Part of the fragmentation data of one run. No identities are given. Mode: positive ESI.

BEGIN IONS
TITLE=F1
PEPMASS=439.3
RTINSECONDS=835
132.9 24
166.0 29
177.0 23
188.0 71
210.0 100
231.9 96
254.1 64
276.0 21
395.2 26
417.1 15
END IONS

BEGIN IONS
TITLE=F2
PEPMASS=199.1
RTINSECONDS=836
88.8 28
101.9 31
123.9 41
132.8 98
145.9 30
155.1 100
167.9 40
177.0 28
178.2 13
181.0 21
END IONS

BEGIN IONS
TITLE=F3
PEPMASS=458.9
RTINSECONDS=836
177.0 10
199.1 14
221.1 16
243.1 9
265.0 10
406.3 8
428.2 10
436.7 8
450.2 100
450.8 5
END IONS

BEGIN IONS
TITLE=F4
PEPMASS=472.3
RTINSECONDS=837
155.1 42
177.0 54
199.1 74
220.9 53
243.1 100
265.0 57
428.1 43
450.2 70
454.2 67
463.6 44
END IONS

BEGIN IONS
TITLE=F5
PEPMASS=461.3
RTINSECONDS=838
165.9 29
177.0 15
188.0 62
209.9 100
232.1 81
254.0 53
276.0 24
417.2 21
439.4 30
443.3 13
END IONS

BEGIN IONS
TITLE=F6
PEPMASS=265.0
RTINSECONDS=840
88.9 15
133.0 26
177.1 62
205.1 31
219.1 26
221.0 100
223.1 23
224.0 29
246.2 15
247.2 54
END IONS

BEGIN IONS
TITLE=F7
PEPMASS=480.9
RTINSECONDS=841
177.1 13
198.9 12
221.1 14
243.1 13
265.0 13
428.3 9
450.3 11
458.8 13
463.2 13
472.2 100
END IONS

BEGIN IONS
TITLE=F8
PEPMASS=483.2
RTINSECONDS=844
166.0 25
177.0 53
188.1 88
210.0 100
232.0 73
253.9 85
276.1 22
439.2 23
461.1 27
465.1 29
END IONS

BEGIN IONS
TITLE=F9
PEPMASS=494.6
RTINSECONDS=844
177.0 56
199.1 55
221.0 100
243.1 28
265.3 28
441.1 26
459.2 24
472.3 69
476.2 25
485.3 98
END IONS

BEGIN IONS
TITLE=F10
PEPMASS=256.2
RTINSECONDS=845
87.9 79
101.9 92
116.0 29
130.1 18
144.1 19
172.0 19
186.1 37
200.2 23
228.4 16
238.1 100
END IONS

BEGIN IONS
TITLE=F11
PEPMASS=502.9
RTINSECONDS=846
177.0 20
199.0 12
221.1 22
229.5 17
251.6 13
265.1 17
441.2 12
472.2 18
480.7 15
494.2 100
END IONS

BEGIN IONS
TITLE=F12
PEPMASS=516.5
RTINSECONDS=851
177.0 35
198.9 49
221.0 100
243.0 26
265.0 29
375.5 19
472.2 41
494.4 31
498.2 23
499.2 17
END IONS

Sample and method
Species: Hypericum perforatum
Acquired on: LTQ
Preparation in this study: Botanical extracts fractionated by chromatography, selected by DPPH antioxidant assay; LC-MS/MS on an LTQ instrument.
Run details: method: LTQ LC-MS/MS; material: aerial parts
Dataset: Incorporating LC-MS/MS Analysis and the Dereplication of Natural Product Samples into an Upper-Division Undergraduate Laboratory Course
Keywords: Botanicals, Antioxidants
